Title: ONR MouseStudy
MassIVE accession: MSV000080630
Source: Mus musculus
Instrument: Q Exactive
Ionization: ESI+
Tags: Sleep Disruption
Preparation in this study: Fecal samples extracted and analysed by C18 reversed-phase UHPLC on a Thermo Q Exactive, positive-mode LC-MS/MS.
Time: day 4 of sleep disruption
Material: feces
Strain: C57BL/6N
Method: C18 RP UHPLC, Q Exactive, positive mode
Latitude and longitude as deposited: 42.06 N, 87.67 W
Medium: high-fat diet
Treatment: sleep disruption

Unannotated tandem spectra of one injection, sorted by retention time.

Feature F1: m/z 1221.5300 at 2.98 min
86.096:3 91.927:5 126.022:23 169.170:4 208.064:23 227.144:4 235.147:4 253.158:6 317.226:15 335.236:76 336.241:8 353.250:6 460.255:39 461.254:7 478.261:100 479.266:24 496.275:13 514.283:27 515.284:8 531.310:38 572.136:4 619.310:4 853.866:4

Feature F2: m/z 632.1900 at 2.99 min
70.066:2 72.081:2 86.097:4 126.022:3 134.045:4 148.004:10 180.102:2 335.237:2 393.241:6 411.250:8 460.252:2 478.263:2 479.265:2 516.209:3 518.253:5 534.220:100 535.223:34 536.265:16 552.231:13 553.233:4

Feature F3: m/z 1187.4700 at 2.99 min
85.065:2 121.101:3 126.022:49 185.133:2 199.149:3 208.064:41 209.132:5 225.165:2 227.143:19 229.160:3 235.148:12 253.159:12 317.227:25 318.229:3 335.237:100 336.241:16 352.160:2 353.249:17 354.248:2 378.175:7 460.252:64 461.255:13 478.263:100 479.267:20 496.273:16 497.276:2 514.283:23 515.285:3

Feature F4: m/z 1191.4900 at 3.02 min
126.022:45 145.101:3 159.117:8 185.133:3 199.148:9 208.064:18 209.132:17 211.148:4 213.164:8 225.164:4 227.144:19 227.179:9 229.159:4 241.195:5 319.242:25 320.245:7 335.237:5 336.240:4 337.252:52 338.256:12 462.267:100 463.271:28 478.263:5 479.266:5 480.277:31 481.281:8 498.288:14 499.293:3

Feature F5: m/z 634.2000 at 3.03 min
72.081:2 86.096:2 126.022:3 148.004:31 227.143:1 319.241:2 337.252:5 359.235:1 395.256:13 462.267:8 463.271:3 480.278:2 484.249:9 498.287:2 500.214:6 501.219:3 502.260:9 518.224:9 519.231:3 520.270:21 535.223:5 536.235:100 537.238:33 538.279:5 554.246:4

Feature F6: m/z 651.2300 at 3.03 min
70.066:2 72.081:5 86.097:3 107.049:1 137.060:2 167.070:3 231.065:2 250.143:7 267.170:11 500.215:4 501.216:1 516.183:4 517.186:1 518.226:7 534.203:3 535.214:2 536.235:100 537.238:34 552.201:3 553.212:2 554.245:3

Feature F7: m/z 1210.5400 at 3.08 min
126.022:37 159.117:6 199.148:7 208.064:13 209.132:14 210.136:5 213.164:7 227.143:14 227.179:6 228.147:4 241.196:4 319.242:23 320.245:12 337.252:54 338.256:26 339.260:3 462.267:100 463.271:59 464.269:17 480.278:27 481.280:15 482.281:5 498.289:20 499.292:11 500.290:4 516.299:4 517.305:4 533.322:3

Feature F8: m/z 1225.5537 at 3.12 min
126.022:21 159.117:6 185.132:2 199.148:6 208.065:6 209.132:10 213.164:3 224.186:1 227.143:12 227.180:7 241.195:2 302.357:2 319.242:17 320.247:3 337.252:45 338.254:8 462.267:100 463.271:21 480.278:29 481.279:7 498.287:17 499.289:3 516.299:3 533.328:3 784.437:2 835.325:2 924.655:2 1155.474:2

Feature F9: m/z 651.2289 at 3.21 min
70.066:1 72.081:1 86.097:8 167.070:6 180.102:4 242.149:2 303.169:1 500.213:6 501.217:1 518.226:10 519.227:3 536.235:100 537.239:32 552.208:2 554.245:20 555.247:5

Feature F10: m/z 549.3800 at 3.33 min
51.909:1 70.065:2 72.081:2 81.070:2 86.097:2 91.926:2 95.086:2 103.039:2 112.119:1 116.863:1 117.988:1 126.022:2 135.117:2 145.101:1 147.117:2 159.118:2 173.133:1 185.855:2 189.095:2 300.984:1 323.964:2 363.250:3 549.377:100

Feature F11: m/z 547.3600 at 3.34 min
50.076:1 71.050:1 81.070:1 86.097:3 91.927:3 93.070:1 95.925:1 103.039:2 109.101:2 119.086:1 121.101:2 126.022:3 133.101:1 135.117:2 157.103:1 159.116:2 161.133:2 180.102:2 187.149:2 201.165:1 361.236:2 447.306:2 494.401:1 547.361:100

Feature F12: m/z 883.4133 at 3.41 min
70.065:2 72.081:14 86.097:2 120.081:2 137.060:28 169.097:6 179.070:2 201.054:17 250.143:11 256.060:19 267.170:6 291.065:16 292.068:2 298.107:23 315.133:20 316.135:2 323.091:100 324.094:18 394.167:2 422.160:21 423.163:6 439.187:30 440.189:7 493.201:8 589.254:8 590.252:2 617.249:21 618.256:8

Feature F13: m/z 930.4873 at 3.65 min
72.081:49 86.096:3 91.926:6 137.060:64 179.070:6 217.050:12 218.254:3 250.144:87 251.148:8 267.170:100 268.172:15 293.079:4 307.165:3 316.334:3 325.107:10 335.092:3 353.102:14 353.246:5 371.259:5 398.462:3 410.190:3 416.431:3 424.172:3 619.270:20 620.275:5

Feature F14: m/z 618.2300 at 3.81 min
62.026:2 70.066:2 71.077:2 72.081:2 91.927:2 93.070:2 109.101:3 111.111:2 148.004:100 199.147:3 337.257:3 338.256:2 395.255:22 396.260:4 411.731:2 484.249:15 502.262:19 503.259:3 504.275:9 520.269:22 521.271:5 528.048:2 538.277:4

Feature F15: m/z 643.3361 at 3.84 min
67.055:2 124.076:4 126.022:17 126.092:2 162.091:6 166.086:2 180.102:100 181.105:11 206.081:8 208.098:4 238.074:15 262.107:2 275.139:2 280.118:4 290.102:2 303.170:18 304.174:6 305.184:2 308.112:12 309.116:3 353.248:2 393.166:3 400.224:8 458.229:2 518.249:2

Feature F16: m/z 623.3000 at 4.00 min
126.022:27 138.092:14 140.069:10 148.075:100 164.052:9 166.086:46 180.102:15 208.043:11 273.160:53 289.136:16 291.170:41 299.138:62 301.099:39 301.154:71 305.152:11 317.149:10 333.126:12 346.190:11 374.129:14 398.208:10 408.202:9 414.179:15 468.212:66 498.213:64 499.225:30 568.574:9 605.299:14 623.306:14

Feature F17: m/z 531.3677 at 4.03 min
72.018:1 86.096:1 93.070:1 95.085:2 100.947:1 109.101:2 121.101:2 126.023:2 135.117:1 145.101:1 147.118:1 159.117:2 175.150:1 179.142:1 183.918:1 189.163:1 261.181:1 335.239:1 431.318:1 514.362:1 531.368:100

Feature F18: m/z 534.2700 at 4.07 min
69.034:2 81.070:2 95.085:1 107.085:1 109.101:1 126.022:1 133.101:1 135.117:1 393.212:1 411.220:7 412.226:1 429.231:16 430.232:5 447.242:41 448.245:13 462.267:2 465.253:100 466.256:29 483.264:11 484.266:3 488.268:2 493.249:14 494.252:4 511.258:18 512.259:4

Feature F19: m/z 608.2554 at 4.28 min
112.843:3 122.023:3 177.055:5 180.102:4 197.081:5 263.999:4 276.003:10 297.212:4 356.780:4 451.253:15 469.262:59 470.265:18 485.301:3 487.273:100 488.278:29 527.793:4 567.229:61 568.233:18 585.240:12 586.244:4

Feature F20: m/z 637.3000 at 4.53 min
59.963:2 61.031:2 79.921:2 126.022:4 140.069:4 180.102:11 211.057:5 212.067:12 224.066:75 225.069:4 313.153:14 314.161:2 335.134:100 336.139:6 347.135:20 349.144:4 399.422:3 637.297:6

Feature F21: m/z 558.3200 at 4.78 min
59.050:3 67.055:2 69.070:3 81.070:4 85.028:3 93.070:3 95.086:7 105.070:2 109.101:3 119.085:3 121.102:4 123.117:2 126.022:3 133.101:3 135.116:2 140.068:3 147.117:4 151.012:13 159.117:2 165.165:2 168.038:33 175.149:3 187.148:2 401.011:2 413.267:100 414.270:26 434.174:2 494.466:2

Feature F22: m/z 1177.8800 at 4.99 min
78.005:1 81.070:2 95.085:1 121.101:1 135.117:2 149.133:1 161.133:2 163.149:2 167.106:2 175.148:1 189.165:1 195.138:5 215.181:4 221.155:2 229.196:1 243.213:2 247.170:1 261.185:1 275.202:2 321.258:4 339.269:12 340.273:2 357.279:100 358.283:24 375.289:5 396.450:1 498.336:1

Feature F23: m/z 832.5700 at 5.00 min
62.061:20 69.070:2 77.054:2 110.019:2 121.031:2 121.924:2 155.010:3 268.263:4 282.280:2 299.257:100 300.261:21 379.225:10 422.267:25 423.269:5 440.278:37 441.279:10 628.579:2

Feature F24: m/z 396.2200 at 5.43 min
57.070:2 67.055:2 69.070:3 71.086:2 81.070:3 83.086:2 86.097:28 90.948:2 93.070:2 95.086:3 107.085:2 109.101:2 119.086:2 121.065:2 132.102:22 255.157:4 331.134:2 333.151:4 335.167:25 336.166:6 337.182:100 338.185:25 353.177:3 354.196:2 355.193:50 356.197:12 378.210:3 379.314:4

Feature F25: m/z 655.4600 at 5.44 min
57.034:2 59.050:3 86.988:2 89.060:4 93.070:2 95.085:2 105.070:2 109.102:2 120.039:2 137.060:3 335.167:18 336.181:3 337.182:100 338.186:17 353.177:3 354.195:3 355.193:60 356.196:12 370.011:2 373.203:2 378.211:2 402.667:2 655.467:2

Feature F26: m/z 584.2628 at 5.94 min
211.086:3 213.102:2 224.107:1 226.110:1 227.118:6 269.104:2 271.108:3 271.144:3 282.276:1 283.282:1 284.115:1 285.123:1 286.131:26 287.134:4 297.123:2 299.138:100 300.142:11 584.263:5

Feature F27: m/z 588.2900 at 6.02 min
91.926:1 273.124:6 273.158:1 288.146:36 289.151:4 299.140:1 301.154:100 302.157:12 370.236:1 464.216:1 588.294:4

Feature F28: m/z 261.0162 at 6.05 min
53.058:4 66.909:4 107.061:8 127.893:5 128.985:5 136.086:6 150.067:4 152.985:16 170.994:29 176.000:36 177.004:6 178.986:4 184.975:4 194.011:100 195.015:5 201.076:7 217.005:4 238.000:38 244.118:5

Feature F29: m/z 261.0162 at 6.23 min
81.034:3 107.060:7 128.984:2 131.978:2 136.087:4 149.060:2 152.000:2 152.985:12 156.980:2 157.985:2 170.011:3 170.995:22 176.000:46 178.988:2 184.974:4 194.011:100 195.014:11 202.097:3 219.991:4 238.001:23 239.005:4 244.117:3

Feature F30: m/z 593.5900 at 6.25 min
309.325:34 310.308:100 311.314:25 327.337:34 432.034:5 497.665:6 550.212:5 577.560:5

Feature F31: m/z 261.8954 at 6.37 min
61.070:2 68.902:2 107.059:2 107.846:2 110.974:3 128.984:4 130.979:3 152.985:18 154.981:4 170.995:21 172.991:6 176.000:37 177.996:24 194.011:100 195.015:11 196.006:61 203.914:2 216.981:3 219.991:4 238.001:29 239.997:22

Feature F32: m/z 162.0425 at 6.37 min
52.083:3 57.935:5 91.964:3 109.010:5 110.005:100 114.980:36 115.964:4 116.972:5 118.015:3 119.010:52 119.060:4 120.056:6 121.016:78 122.071:6 122.084:5 127.835:4 132.990:51 133.975:7 134.985:13 135.092:6 136.076:4 139.027:76 145.076:3 157.986:24 162.043:78

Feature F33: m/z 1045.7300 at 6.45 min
73.047:17 75.027:6 77.042:10 83.086:10 91.057:53 105.073:31 129.109:7 133.105:10 147.120:93 148.122:8 188.825:6 197.010:10 213.007:12 214.985:24 217.198:15 229.001:62 231.215:9 254.964:12 283.086:9 297.101:10 433.300:100 434.300:31 510.370:8 609.159:8

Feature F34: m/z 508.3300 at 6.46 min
115.943:6 115.964:8 118.099:6 126.022:100 177.163:9 223.169:14 224.058:11 226.815:8 254.248:10 266.887:8 306.187:7 348.184:12 375.924:7 391.987:7 434.277:8

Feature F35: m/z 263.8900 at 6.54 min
130.980:7 154.980:7 172.990:26 177.996:43 196.006:100 197.007:9 198.004:13 239.996:34

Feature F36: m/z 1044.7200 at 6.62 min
61.011:6 77.042:10 91.057:44 105.073:30 129.109:7 147.120:73 197.012:8 198.992:10 199.997:7 214.986:10 217.199:25 229.002:75 240.986:9 247.010:7 254.964:11 331.680:9 401.463:9 433.297:100 434.302:13 477.902:7 611.112:9

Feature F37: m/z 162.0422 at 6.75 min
91.927:6 91.964:5 101.000:6 109.010:5 110.005:100 111.003:5 114.956:6 114.980:47 115.964:6 118.015:14 119.010:43 120.008:4 120.056:5 121.016:67 121.076:7 122.072:15 122.084:5 132.991:78 133.974:6 134.072:4 134.986:7 135.092:4 139.027:77 145.077:5 156.990:4 157.986:30 159.982:4 162.043:87

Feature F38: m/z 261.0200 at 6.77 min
60.067:1 81.034:2 122.884:2 128.984:3 148.087:3 151.002:2 152.000:3 152.984:11 156.980:2 170.995:26 176.001:35 177.004:2 178.989:2 184.974:3 194.011:100 195.015:11 201.077:3 202.983:2 214.985:3 219.088:2 219.991:3 238.001:30

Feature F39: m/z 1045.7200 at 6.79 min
73.047:10 77.042:10 79.021:6 83.086:6 91.057:63 91.928:9 105.073:7 133.105:11 147.120:100 188.102:8 197.012:10 213.007:13 217.198:25 229.001:64 231.214:11 299.080:9 433.299:88 434.303:28 435.297:8 452.720:7 549.113:7

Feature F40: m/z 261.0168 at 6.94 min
62.900:2 74.074:2 81.033:2 107.060:5 128.984:2 136.088:3 152.000:5 152.984:16 156.979:4 170.995:29 176.001:46 177.004:3 178.988:4 194.011:100 195.014:11 201.076:4 202.097:3 203.079:3 217.027:5 219.989:3 238.001:38 244.120:2

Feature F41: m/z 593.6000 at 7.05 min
78.065:5 163.179:5 257.731:6 271.958:6 309.327:31 310.308:100 311.313:12 325.763:7 327.335:24 475.238:6

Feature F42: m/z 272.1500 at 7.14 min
63.030:3 91.928:6 124.087:6 127.116:3 148.087:6 150.066:4 189.113:5 190.097:15 230.141:52 231.125:39 232.069:37 232.121:4 249.870:3 251.318:3 259.767:4 267.183:3 272.151:100

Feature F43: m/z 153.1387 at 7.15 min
78.999:7 79.997:5 88.004:100 89.002:59 90.001:7 97.010:39 98.007:25 99.006:3 100.014:20 101.011:16 109.014:4 110.012:3 110.071:13 111.020:13 111.067:3 112.018:8 112.051:6 112.087:3 115.964:16 116.972:6 117.960:9 124.087:5 126.066:8 133.975:10 135.970:6 138.980:10 140.975:6 153.139:60

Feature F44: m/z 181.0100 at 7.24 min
57.935:4 82.029:1 97.076:2 98.060:1 98.961:8 114.956:4 115.964:3 116.972:100 117.980:3 121.076:1 122.071:1 123.056:1 125.972:6 132.967:2 138.103:3 139.086:2 139.098:3 139.988:81 140.082:5 140.996:16 141.066:3 148.962:6 163.086:1 164.082:5 171.978:4

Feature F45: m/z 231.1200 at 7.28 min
82.065:4 83.061:46 87.977:4 90.976:5 104.008:6 107.060:17 118.949:14 119.957:8 120.949:5 120.965:8 121.956:3 121.973:15 123.972:4 130.025:8 136.960:7 143.981:4 147.952:6 148.087:32 149.071:10 150.066:100 162.998:5 165.962:27 167.962:13 173.031:7 189.114:7 190.097:12 212.127:3 231.124:72

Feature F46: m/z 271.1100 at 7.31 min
64.978:3 124.087:3 125.083:4 148.087:6 149.071:5 170.092:3 180.952:4 200.958:3 217.816:4 230.090:5 230.140:100 231.124:35 251.966:3

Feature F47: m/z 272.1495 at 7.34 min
58.050:2 64.978:3 71.949:2 96.934:1 96.960:2 124.087:2 135.003:2 148.087:3 149.071:2 162.998:2 190.098:2 230.140:54 231.124:31 231.143:6 232.069:29 272.150:100

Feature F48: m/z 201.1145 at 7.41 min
72.983:2 75.100:2 90.977:39 114.956:52 128.143:39 132.967:23 160.087:14 161.069:14 161.082:6 161.095:13 166.007:3 178.004:5 178.960:37 178.987:3 183.094:3 201.114:100

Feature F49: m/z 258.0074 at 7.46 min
80.948:4 87.977:100 90.977:8 104.008:74 105.004:7 105.010:1 107.061:2 120.987:1 124.086:1 125.032:1 147.014:18 148.009:4 155.965:2 160.098:1 176.118:1 190.020:22 200.117:1

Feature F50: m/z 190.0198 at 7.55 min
62.982:4 73.029:6 84.044:4 87.977:69 104.008:100 105.004:20 107.060:16 118.087:3 118.949:14 119.957:9 120.949:6 120.965:13 121.958:4 121.973:17 122.965:5 123.972:8 125.071:11 130.025:3 136.960:10 138.960:3 143.981:3 148.087:17 149.071:5 149.083:10 149.108:3 165.962:5 172.087:13 173.082:7

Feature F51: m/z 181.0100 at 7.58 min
57.935:4 59.061:4 82.066:2 97.076:3 98.060:2 98.961:9 114.956:3 115.964:2 116.972:100 117.981:3 121.065:2 121.076:4 122.071:4 123.055:3 123.092:3 125.972:7 136.087:3 138.103:13 139.086:4 139.098:6 139.988:89 140.082:11 140.118:2 140.996:18 141.066:5 148.962:6 164.082:7 171.978:4
